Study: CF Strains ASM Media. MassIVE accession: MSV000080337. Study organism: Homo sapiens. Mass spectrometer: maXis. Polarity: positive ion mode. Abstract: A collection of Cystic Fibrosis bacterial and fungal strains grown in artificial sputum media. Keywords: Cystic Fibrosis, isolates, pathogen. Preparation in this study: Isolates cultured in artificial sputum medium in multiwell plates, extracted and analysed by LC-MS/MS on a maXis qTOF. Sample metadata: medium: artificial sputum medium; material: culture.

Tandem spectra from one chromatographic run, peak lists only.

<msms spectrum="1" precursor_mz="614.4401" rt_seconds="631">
<masses>59.090 95.049 101.062 135.121 151.102 241.105 267.084 279.154 281.178 349.205 390.188 502.315 503.315 507.302 571.487 573.305 575.304 614.442</masses>
<heights>140 134 136 202 142 136 193 142 151 140 337 545 245 138 142 166 138 999</heights>
</msms>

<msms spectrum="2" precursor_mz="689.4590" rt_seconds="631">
<masses>48.960 87.061 109.101 125.080 161.080 184.074 235.133 292.218 309.133 446.296 549.486 551.499 626.439 633.141 686.452 687.485 687.566 689.461</masses>
<heights>123 121 120 110 153 110 118 121 229 111 157 219 113 110 170 190 111 999</heights>
</msms>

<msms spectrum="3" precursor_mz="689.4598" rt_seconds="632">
<masses>110.071 153.130 179.909 232.137 235.132 245.163 260.253 276.948 293.729 309.130 310.127 326.188 518.313 549.482 577.340 686.461 687.459 689.457</masses>
<heights>81 102 83 86 105 82 84 78 89 100 88 88 147 111 131 98 194 999</heights>
</msms>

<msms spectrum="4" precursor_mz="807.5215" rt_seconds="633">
<masses>150.068 167.102 177.120 184.074 203.134 311.113 340.145 359.228 392.178 395.358 396.165 592.476 705.547 706.542 747.500 750.512 805.511 807.522</masses>
<heights>105 105 102 296 102 167 112 108 151 104 104 116 131 123 124 102 327 999</heights>
</msms>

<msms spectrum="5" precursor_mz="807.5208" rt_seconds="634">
<masses>87.059 99.081 184.074 281.132 284.713 288.191 293.104 346.166 360.141 367.173 435.294 442.256 628.643 751.520 794.685 804.509 805.516 807.522</masses>
<heights>274 145 727 180 147 156 158 162 154 169 191 151 160 147 162 200 367 999</heights>
</msms>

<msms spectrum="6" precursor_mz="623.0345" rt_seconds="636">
<masses>142.094 185.153 246.181 313.278 360.012 415.978 455.990 477.994 539.458 540.007 541.015 558.016 567.309 580.386 620.431 621.248 621.436 623.027</masses>
<heights>271 275 263 259 279 360 329 345 279 682 294 600 287 259 616 259 422 999</heights>
</msms>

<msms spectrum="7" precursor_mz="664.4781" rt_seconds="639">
<masses>219.094 260.127 264.267 278.293 293.215 334.261 341.201 380.209 438.280 440.232 476.336 478.286 508.364 552.354 661.466 661.647 662.487 664.476</masses>
<heights>131 168 277 140 166 146 147 221 136 254 136 195 140 677 280 136 203 999</heights>
</msms>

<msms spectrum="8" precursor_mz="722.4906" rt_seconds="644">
<masses>184.075 221.082 249.078 265.081 265.255 267.086 285.102 366.160 542.491 577.522 578.518 605.543 661.471 666.480 719.470 719.601 720.480 722.492</masses>
<heights>852 349 380 424 329 717 476 337 396 488 638 618 476 357 916 337 416 999</heights>
</msms>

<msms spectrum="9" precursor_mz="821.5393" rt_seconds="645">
<masses>133.086 184.074 204.134 265.108 311.181 381.342 395.241 450.867 463.756 477.298 717.130 760.540 761.516 818.544 819.522 819.595 819.653 821.543</masses>
<heights>143 247 123 159 131 125 141 165 143 131 127 135 173 173 426 280 141 999</heights>
</msms>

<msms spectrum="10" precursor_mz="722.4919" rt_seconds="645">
<masses>184.072 221.075 223.101 249.079 265.073 265.273 267.086 268.092 342.161 549.325 577.520 578.521 659.438 661.467 662.461 719.470 720.489 722.489</masses>
<heights>999 785 389 713 404 355 557 290 355 278 416 427 347 278 294 728 297 999</heights>
</msms>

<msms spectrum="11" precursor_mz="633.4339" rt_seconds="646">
<masses>169.091 207.106 216.143 262.250 264.267 290.128 297.128 390.260 409.182 447.245 509.300 521.309 522.312 522.416 577.366 631.187 631.400 633.432</masses>
<heights>59 79 75 67 63 64 60 65 77 76 61 276 183 71 93 73 88 999</heights>
</msms>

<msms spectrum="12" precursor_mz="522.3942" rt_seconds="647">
<masses>97.067 127.078 165.091 177.094 182.805 199.116 209.152 247.278 252.273 260.166 261.168 261.207 270.185 287.180 288.191 356.292 448.398 520.392</masses>
<heights>76 81 81 113 74 76 73 84 77 999 221 76 145 90 76 77 83 79</heights>
</msms>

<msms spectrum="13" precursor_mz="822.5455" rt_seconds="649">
<masses>81.069 107.969 203.080 209.072 237.113 265.108 283.122 309.131 392.172 564.415 595.375 649.484 761.522 818.572 819.521 819.601 820.542 822.543</masses>
<heights>142 188 131 123 154 275 338 186 142 125 125 129 239 222 562 291 380 999</heights>
</msms>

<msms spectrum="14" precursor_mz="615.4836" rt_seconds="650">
<masses>87.045 151.075 177.091 191.068 193.120 195.064 197.081 223.065 241.071 265.184 302.160 309.202 317.222 337.235 338.236 380.311 469.354 613.623</masses>
<heights>133 167 999 106 202 201 350 133 366 100 102 314 96 253 117 123 143 133</heights>
</msms>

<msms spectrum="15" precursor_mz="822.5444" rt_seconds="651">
<masses>263.093 281.102 283.121 284.116 324.117 325.135 332.154 343.145 639.608 709.414 760.520 761.537 762.520 818.561 819.525 819.596 820.545 822.552</masses>
<heights>206 293 473 196 218 211 201 211 204 235 187 240 211 381 626 999 994 902</heights>
</msms>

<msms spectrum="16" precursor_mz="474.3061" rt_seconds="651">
<masses>99.916 110.106 120.048 135.120 146.055 163.021 190.035 191.038 192.027 210.060 212.066 251.047 427.262 471.329 472.295 472.343 472.402 474.303</masses>
<heights>175 164 161 178 170 219 975 353 435 999 161 197 153 372 192 164 178 189</heights>
</msms>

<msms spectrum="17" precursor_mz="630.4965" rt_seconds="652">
<masses>151.075 169.049 179.071 195.066 198.083 221.050 223.063 239.058 241.072 242.079 267.123 297.136 315.148 347.180 485.321 521.311 522.310 530.467</masses>
<heights>237 418 190 525 178 215 220 447 999 198 176 186 261 190 176 845 173 193</heights>
</msms>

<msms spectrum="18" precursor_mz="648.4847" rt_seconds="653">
<masses>188.111 190.124 226.121 245.117 263.126 286.143 304.153 305.154 332.222 378.230 406.223 462.282 463.298 490.357 518.342 536.352 646.625 648.484</masses>
<heights>207 210 294 235 233 999 506 210 269 726 686 273 212 275 224 269 229 694</heights>
</msms>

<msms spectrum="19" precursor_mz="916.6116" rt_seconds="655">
<masses>115.075 215.169 226.954 247.109 285.213 341.129 360.194 369.159 376.185 378.201 423.244 482.259 655.433 748.557 788.617 914.589 914.681 916.611</masses>
<heights>112 121 119 101 119 102 110 112 99 153 123 123 101 99 108 229 112 999</heights>
</msms>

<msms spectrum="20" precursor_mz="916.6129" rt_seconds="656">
<masses>117.097 207.153 216.933 361.188 379.197 381.152 554.367 620.525 729.480 780.621 833.603 843.567 856.606 912.181 912.656 914.597 914.669 916.605</masses>
<heights>104 76 80 123 148 90 83 80 82 82 79 83 143 89 108 263 158 999</heights>
</msms>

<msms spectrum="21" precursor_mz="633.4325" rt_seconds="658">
<masses>123.085 149.095 169.052 170.064 179.072 241.071 264.266 281.295 435.373 465.249 498.271 521.305 522.313 523.327 524.316 624.517 631.479 633.433</masses>
<heights>119 150 130 154 146 226 132 152 121 127 121 175 164 294 140 132 154 999</heights>
</msms>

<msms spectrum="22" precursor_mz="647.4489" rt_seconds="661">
<masses>190.125 193.051 211.062 212.066 229.072 244.060 245.117 286.147 304.155 322.165 378.235 406.226 475.303 490.356 535.330 587.429 645.466 647.449</masses>
<heights>116 127 364 102 300 90 86 246 161 136 92 82 139 99 174 256 83 999</heights>
</msms>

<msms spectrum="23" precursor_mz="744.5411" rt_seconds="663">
<masses>113.950 149.060 153.127 184.075 233.084 235.143 249.077 250.071 251.093 328.148 442.278 444.309 603.535 604.550 619.564 621.437 742.513 744.538</masses>
<heights>87 80 92 148 84 82 128 84 107 79 84 92 288 154 90 91 149 999</heights>
</msms>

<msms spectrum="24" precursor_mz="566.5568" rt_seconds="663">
<masses>83.070 246.104 252.268 253.274 264.270 265.271 265.316 279.192 281.300 282.281 283.283 284.296 286.182 292.300 299.314 309.335 310.313 327.339</masses>
<heights>66 61 254 93 999 189 59 73 92 508 155 62 59 61 75 86 336 85</heights>
</msms>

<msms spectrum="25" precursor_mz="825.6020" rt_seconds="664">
<masses>228.845 265.107 295.189 306.169 332.156 334.169 352.177 353.182 464.306 477.330 487.355 649.480 770.564 781.022 821.532 822.544 823.555 825.595</masses>
<heights>178 240 166 278 213 999 987 169 204 185 180 185 402 166 192 166 275 842</heights>
</msms>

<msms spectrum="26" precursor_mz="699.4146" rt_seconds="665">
<masses>87.045 104.106 115.077 123.085 134.060 184.074 191.058 204.125 215.148 264.272 300.192 333.019 443.289 452.278 570.398 605.551 632.498 699.415</masses>
<heights>33 33 33 32 31 159 58 39 39 53 31 34 41 31 42 40 32 999</heights>
</msms>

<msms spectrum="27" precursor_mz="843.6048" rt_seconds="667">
<masses>87.042 118.084 177.115 184.075 189.110 200.132 261.171 265.252 279.049 318.203 327.149 361.231 380.935 678.073 783.590 783.652 784.580 843.606</masses>
<heights>344 210 190 184 175 227 178 210 175 178 178 187 235 192 517 218 235 999</heights>
</msms>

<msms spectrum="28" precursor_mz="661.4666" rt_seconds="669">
<masses>97.024 133.086 136.116 177.110 207.177 226.087 233.190 279.199 282.354 293.185 477.323 495.268 507.339 549.337 550.393 658.491 659.515 661.467</masses>
<heights>122 163 144 135 122 118 127 177 131 137 314 170 205 225 144 275 172 999</heights>
</msms>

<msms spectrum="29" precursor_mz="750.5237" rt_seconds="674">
<masses>184.074 233.079 251.093 253.109 269.104 270.103 308.145 575.369 669.451 687.482 688.498 689.498 709.497 746.544 747.499 748.524 748.638 750.519</masses>
<heights>99 91 204 123 372 103 88 88 92 145 120 228 111 223 724 999 91 385</heights>
</msms>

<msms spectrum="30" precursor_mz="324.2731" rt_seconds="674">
<masses>95.084 98.008 98.029 99.015 100.021 102.035 107.076 112.025 126.035 163.061 172.074 190.030 212.074 226.111 230.976 267.109 322.322 324.272</masses>
<heights>113 79 124 155 81 100 124 110 94 95 163 76 113 102 84 71 87 999</heights>
</msms>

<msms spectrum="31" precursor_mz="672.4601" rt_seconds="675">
<masses>87.046 161.100 185.132 189.143 203.131 205.127 215.192 359.037 387.231 399.328 400.336 409.266 576.507 669.439 669.603 670.492 670.528 672.462</masses>
<heights>319 142 149 133 154 131 179 154 131 191 135 140 211 131 195 145 138 999</heights>
</msms>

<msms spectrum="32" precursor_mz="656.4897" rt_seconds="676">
<masses>68.919 129.155 168.103 175.094 177.120 190.126 225.079 306.247 334.238 337.862 414.223 432.238 477.320 478.321 544.301 544.360 545.359 656.485</masses>
<heights>131 120 138 125 115 115 148 121 115 106 106 170 271 128 108 301 125 999</heights>
</msms>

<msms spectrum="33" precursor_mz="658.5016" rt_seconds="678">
<masses>197.081 225.079 243.089 261.191 350.229 398.349 432.238 435.275 477.316 516.839 544.360 546.380 549.352 550.351 655.491 656.489 656.585 658.498</masses>
<heights>211 340 150 112 119 118 216 111 116 111 202 114 230 111 261 551 216 999</heights>
</msms>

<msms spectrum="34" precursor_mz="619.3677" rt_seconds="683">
<masses>101.060 219.132 252.926 262.254 263.257 281.275 336.296 350.027 403.191 472.963 540.010 558.025 573.354 616.593 617.460 617.589 617.722 619.370</masses>
<heights>172 181 170 179 170 139 132 151 137 139 547 236 137 186 134 205 130 999</heights>
</msms>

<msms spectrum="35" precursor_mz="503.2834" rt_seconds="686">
<masses>95.084 124.115 175.147 198.858 210.889 211.158 213.184 237.103 290.220 304.298 399.229 457.280 458.270 474.351 501.322 501.400 501.455 503.286</masses>
<heights>151 144 110 106 103 140 124 103 110 108 227 245 124 99 198 99 124 999</heights>
</msms>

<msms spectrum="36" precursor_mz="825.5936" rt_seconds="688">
<masses>104.114 164.009 214.065 260.161 305.141 317.222 318.226 345.215 346.231 346.706 361.218 388.249 389.213 389.246 407.212 477.316 823.537 825.593</masses>
<heights>157 216 152 203 161 212 155 432 169 155 159 586 447 305 150 237 320 999</heights>
</msms>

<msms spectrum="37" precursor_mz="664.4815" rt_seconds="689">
<masses>87.045 207.068 207.112 225.077 226.072 336.703 348.252 490.324 491.331 495.268 550.344 551.351 552.358 603.452 604.467 661.462 662.466 664.483</masses>
<heights>129 153 120 466 164 127 134 179 153 233 491 219 218 195 176 999 548 642</heights>
</msms>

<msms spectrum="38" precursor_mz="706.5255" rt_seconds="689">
<masses>84.102 99.095 101.069 113.143 184.074 260.166 337.101 362.202 364.221 371.250 408.211 541.292 550.410 593.423 594.398 605.539 651.011 706.521</masses>
<heights>101 87 143 84 735 307 87 86 103 91 91 90 207 96 141 130 90 999</heights>
</msms>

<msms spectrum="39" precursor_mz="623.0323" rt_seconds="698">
<masses>144.070 230.813 290.945 351.958 371.960 379.989 383.309 413.986 415.972 455.979 476.004 477.994 511.257 540.006 558.020 606.215 621.371 623.029</masses>
<heights>228 235 211 314 222 205 194 242 474 276 249 426 208 999 719 218 205 859</heights>
</msms>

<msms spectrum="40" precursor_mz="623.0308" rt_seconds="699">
<masses>107.056 125.996 145.120 250.263 331.962 339.358 351.013 393.972 413.982 433.973 455.991 457.979 475.999 477.992 540.007 541.018 558.015 623.029</masses>
<heights>210 203 200 219 299 222 200 219 210 197 333 327 225 197 999 481 570 829</heights>
</msms>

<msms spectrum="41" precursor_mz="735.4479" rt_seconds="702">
<masses>163.115 164.116 184.080 184.114 259.142 282.109 288.202 321.252 410.271 418.209 465.659 521.381 542.423 599.494 732.410 733.540 733.648 735.450</masses>
<heights>225 347 180 247 171 192 168 204 165 168 195 168 186 247 189 222 180 999</heights>
</msms>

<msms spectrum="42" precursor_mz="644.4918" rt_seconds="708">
<masses>87.045 175.066 177.089 178.098 206.093 260.164 261.174 264.266 265.271 307.184 351.260 447.465 474.314 576.497 577.499 578.500 608.420 609.428</masses>
<heights>143 148 320 143 151 999 350 400 216 159 161 154 156 752 385 252 350 151</heights>
</msms>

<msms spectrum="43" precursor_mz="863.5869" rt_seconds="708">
<masses>118.093 124.087 200.158 200.184 229.149 267.129 275.089 276.161 277.167 293.086 311.117 386.184 485.256 762.593 792.661 860.603 861.570 863.588</masses>
<heights>109 132 105 137 137 111 143 195 112 109 257 120 118 109 120 137 168 999</heights>
</msms>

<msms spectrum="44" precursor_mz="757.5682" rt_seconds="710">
<masses>167.059 184.075 223.063 225.048 239.099 295.106 299.064 342.027 355.071 359.030 371.108 415.041 429.087 430.090 503.107 515.377 645.445 757.569</masses>
<heights>50 299 57 43 84 46 125 42 105 42 42 55 66 63 95 84 95 999</heights>
</msms>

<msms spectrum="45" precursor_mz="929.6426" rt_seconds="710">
<masses>87.044 118.106 159.135 175.133 203.128 215.150 217.188 229.139 273.189 287.190 316.711 360.215 395.271 641.074 700.624 926.674 928.141 929.643</masses>
<heights>198 126 128 124 280 130 143 154 135 242 137 145 118 118 139 143 189 999</heights>
</msms>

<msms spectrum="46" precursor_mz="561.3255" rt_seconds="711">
<masses>159.115 200.135 227.200 228.226 264.274 313.359 367.153 441.976 457.273 516.320 517.330 525.487 528.809 546.067 558.548 559.380 559.521 561.321</masses>
<heights>104 124 116 130 158 118 100 92 178 106 84 98 116 94 118 374 246 999</heights>
</msms>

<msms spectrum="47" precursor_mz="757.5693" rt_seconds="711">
<masses>184.076 185.082 221.082 299.063 342.024 355.070 359.031 369.124 415.035 429.090 431.253 432.259 503.109 515.380 561.389 645.444 646.449 757.569</masses>
<heights>353 32 32 138 33 80 46 39 66 42 37 35 43 41 31 82 47 999</heights>
</msms>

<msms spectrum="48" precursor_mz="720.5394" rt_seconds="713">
<masses>87.045 117.097 123.945 139.073 181.164 184.079 203.131 260.171 286.352 452.298 564.426 576.487 577.507 579.544 591.366 607.386 608.420 720.537</masses>
<heights>171 161 178 166 173 176 218 294 180 193 359 198 529 173 304 173 240 999</heights>
</msms>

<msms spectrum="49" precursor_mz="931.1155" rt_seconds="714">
<masses>87.042 101.096 200.125 203.142 215.148 229.145 233.175 258.166 259.171 261.170 262.173 287.185 287.684 316.711 927.686 928.677 929.131 931.121</masses>
<heights>292 255 633 288 259 999 518 304 312 362 259 329 251 292 300 653 271 510</heights>
</msms>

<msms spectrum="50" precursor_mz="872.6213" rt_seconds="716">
<masses>99.079 157.128 175.136 177.119 229.140 250.920 288.200 363.165 374.199 390.198 418.266 461.286 462.991 464.314 490.216 686.449 870.602 872.626</masses>
<heights>145 154 188 170 157 134 166 132 150 129 120 129 127 157 168 154 329 999</heights>
</msms>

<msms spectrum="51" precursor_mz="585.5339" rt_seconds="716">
<masses>282.046 306.125 307.281 319.197 348.211 362.180 376.958 418.248 419.257 447.318 467.270 474.317 476.289 527.774 530.385 531.367 565.332 585.535</masses>
<heights>70 74 79 61 60 63 67 55 70 65 73 151 78 56 118 65 67 999</heights>
</msms>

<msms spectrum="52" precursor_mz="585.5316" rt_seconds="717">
<masses>135.893 151.090 202.035 339.332 393.270 406.999 418.924 447.379 449.210 475.302 475.332 477.321 499.150 524.075 530.376 531.384 583.570 585.536</masses>
<heights>125 99 119 130 106 119 102 99 108 143 113 201 115 100 110 112 104 999</heights>
</msms>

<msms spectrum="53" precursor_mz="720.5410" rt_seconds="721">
<masses>125.098 131.037 176.068 184.070 265.249 324.145 430.014 496.288 498.287 548.392 549.387 577.517 578.526 578.588 608.417 609.418 610.419 720.544</masses>
<heights>66 74 66 72 92 68 67 95 82 86 68 286 146 68 438 100 173 999</heights>
</msms>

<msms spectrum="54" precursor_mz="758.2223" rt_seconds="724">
<masses>149.047 184.074 221.087 239.093 281.052 282.062 299.063 300.062 344.973 355.069 359.030 360.035 415.038 416.032 429.090 430.087 504.101 756.616</masses>
<heights>298 999 182 372 200 122 853 196 147 293 395 185 366 117 289 135 136 117</heights>
</msms>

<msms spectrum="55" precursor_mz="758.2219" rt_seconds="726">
<masses>147.069 149.047 184.076 221.083 239.099 240.092 281.055 299.063 300.062 355.072 359.028 360.032 415.038 416.038 429.086 430.087 504.105 505.101</masses>
<heights>144 280 999 168 181 167 252 415 203 430 575 167 208 185 246 179 291 168</heights>
</msms>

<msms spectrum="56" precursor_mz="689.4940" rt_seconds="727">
<masses>161.056 205.263 313.278 353.261 363.251 391.851 465.242 466.761 528.493 560.943 577.364 577.471 579.433 619.522 686.436 687.439 687.515 689.494</masses>
<heights>97 116 98 97 111 108 187 98 97 199 345 111 116 124 106 122 118 999</heights>
</msms>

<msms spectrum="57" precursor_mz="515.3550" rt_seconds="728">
<masses>85.031 101.072 143.127 187.058 220.137 223.146 258.154 262.890 285.818 336.931 381.805 445.230 445.965 470.451 499.360 512.523 513.520 515.356</masses>
<heights>203 186 203 164 161 166 150 155 178 186 161 178 158 144 183 260 152 999</heights>
</msms>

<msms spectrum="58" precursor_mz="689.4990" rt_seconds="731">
<masses>87.044 137.064 239.058 253.095 382.323 383.369 465.243 466.240 533.400 539.756 570.734 577.378 578.378 579.382 580.391 592.691 619.519 689.498</masses>
<heights>34 38 44 37 35 38 70 50 49 38 41 289 101 47 39 40 60 999</heights>
</msms>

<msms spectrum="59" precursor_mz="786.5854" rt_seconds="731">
<masses>120.966 157.146 166.112 184.077 203.127 298.062 354.168 376.179 381.216 386.243 461.266 595.433 619.541 675.438 726.833 784.581 784.884 786.588</masses>
<heights>177 197 187 361 348 194 210 177 204 214 194 181 181 181 184 562 319 999</heights>
</msms>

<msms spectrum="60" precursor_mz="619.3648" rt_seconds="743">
<masses>145.901 209.086 216.927 232.925 265.196 290.926 314.987 393.973 395.955 490.288 493.985 540.001 558.009 616.490 617.388 617.455 617.498 619.361</masses>
<heights>141 202 205 226 146 144 162 157 151 138 144 231 268 173 170 149 159 999</heights>
</msms>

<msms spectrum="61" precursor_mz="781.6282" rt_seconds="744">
<masses>173.158 209.094 215.139 233.175 261.174 290.142 305.867 316.116 336.145 337.153 353.156 354.164 392.209 410.221 522.336 605.436 725.550 779.558</masses>
<heights>449 375 383 440 310 363 294 314 999 449 379 330 461 290 489 387 351 396</heights>
</msms>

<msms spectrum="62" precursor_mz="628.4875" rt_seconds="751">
<masses>157.123 219.087 289.062 326.252 354.350 403.234 443.000 457.293 560.500 560.590 561.343 561.504 561.602 562.518 563.526 567.198 585.466 625.562</masses>
<heights>111 107 98 103 136 128 103 100 999 103 102 671 111 244 100 109 95 189</heights>
</msms>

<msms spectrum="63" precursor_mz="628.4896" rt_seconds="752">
<masses>52.966 111.120 207.042 215.169 229.146 264.268 283.262 292.228 360.212 360.344 368.388 405.850 559.500 560.501 561.506 562.507 625.566 626.566</masses>
<heights>60 70 63 60 78 67 74 59 65 67 60 66 65 999 532 226 154 134</heights>
</msms>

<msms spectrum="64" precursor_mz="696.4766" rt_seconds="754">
<masses>87.046 97.102 197.121 209.150 242.194 283.263 311.310 350.232 426.215 517.210 560.504 561.511 563.604 581.385 627.484 692.526 694.537 694.630</masses>
<heights>139 105 132 103 103 132 107 117 115 122 999 480 124 107 109 197 189 254</heights>
</msms>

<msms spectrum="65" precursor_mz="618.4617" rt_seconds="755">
<masses>137.132 294.295 303.048 342.243 364.944 382.338 393.973 469.374 476.958 540.016 551.414 560.498 560.550 561.503 562.509 573.365 615.156 616.592</masses>
<heights>110 98 89 84 86 84 86 98 91 82 136 999 112 386 129 175 81 129</heights>
</msms>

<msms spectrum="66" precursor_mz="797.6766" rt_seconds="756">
<masses>247.122 258.150 260.166 261.173 264.255 267.090 274.341 295.083 520.520 560.508 560.572 560.603 561.513 562.508 676.610 793.493 794.504 795.498</masses>
<heights>63 127 999 233 59 62 64 63 64 135 61 73 90 126 67 85 104 86</heights>
</msms>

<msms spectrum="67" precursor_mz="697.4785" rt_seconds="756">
<masses>87.045 111.114 131.035 160.004 223.096 281.186 326.210 341.188 358.246 391.294 415.446 560.507 561.508 562.507 633.505 676.993 693.509 694.634</masses>
<heights>149 84 103 80 74 90 87 78 74 75 96 999 299 174 102 88 78 94</heights>
</msms>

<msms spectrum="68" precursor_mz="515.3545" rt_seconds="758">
<masses>88.075 226.897 244.087 252.266 253.110 256.265 257.158 267.115 283.264 284.261 360.257 397.301 430.406 433.330 470.315 477.411 513.515 515.361</masses>
<heights>214 186 238 172 200 220 196 179 245 196 186 196 190 172 172 172 183 999</heights>
</msms>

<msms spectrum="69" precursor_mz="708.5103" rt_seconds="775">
<masses>304.148 322.168 348.243 495.265 496.270 541.611 551.326 552.329 553.342 607.389 608.395 609.396 634.370 639.488 663.450 664.448 665.460 705.517</masses>
<heights>77 126 78 483 166 81 810 260 111 999 472 145 85 124 459 225 88 95</heights>
</msms>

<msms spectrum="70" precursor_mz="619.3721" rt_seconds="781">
<masses>175.136 264.281 352.953 395.975 415.976 455.999 540.003 543.141 551.339 560.502 573.369 588.367 594.899 616.592 617.477 617.524 617.583 619.368</masses>
<heights>110 149 112 114 114 117 119 114 105 138 189 140 142 250 138 126 159 999</heights>
</msms>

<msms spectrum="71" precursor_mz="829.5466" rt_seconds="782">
<masses>124.089 125.085 148.090 164.150 165.118 166.099 167.103 168.108 170.101 170.154 265.277 266.262 387.153 645.482 663.446 762.494 763.505 775.023</masses>
<heights>252 117 122 115 302 999 99 97 92 101 112 108 112 151 113 113 160 95</heights>
</msms>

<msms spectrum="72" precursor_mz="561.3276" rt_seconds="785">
<masses>193.117 262.259 264.275 277.154 310.315 334.306 375.724 445.260 457.280 515.299 515.331 517.345 546.515 558.437 559.380 559.518 559.609 561.328</masses>
<heights>192 166 186 150 163 160 186 186 154 163 298 163 160 256 701 586 202 999</heights>
</msms>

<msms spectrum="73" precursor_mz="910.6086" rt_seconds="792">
<masses>74.035 124.088 162.075 243.294 247.122 247.168 248.172 283.019 286.993 334.090 432.830 577.518 577.629 578.520 778.479 780.546 844.550 908.532</masses>
<heights>64 407 84 89 81 999 229 163 73 83 54 282 67 92 59 59 56 124</heights>
</msms>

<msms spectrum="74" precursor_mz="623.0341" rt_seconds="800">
<masses>171.100 204.970 233.912 246.921 252.146 264.272 292.922 302.014 329.957 351.999 393.978 415.984 416.957 455.988 477.995 540.004 558.018 623.033</masses>
<heights>212 225 203 187 225 200 289 209 184 241 222 270 187 358 634 989 285 999</heights>
</msms>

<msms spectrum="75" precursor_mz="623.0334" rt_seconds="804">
<masses>133.026 249.759 291.935 331.949 351.962 391.982 393.972 413.973 415.971 455.997 475.996 477.985 478.993 480.981 540.008 541.002 558.018 623.031</masses>
<heights>106 110 99 192 101 97 145 183 141 269 195 322 102 105 721 144 462 999</heights>
</msms>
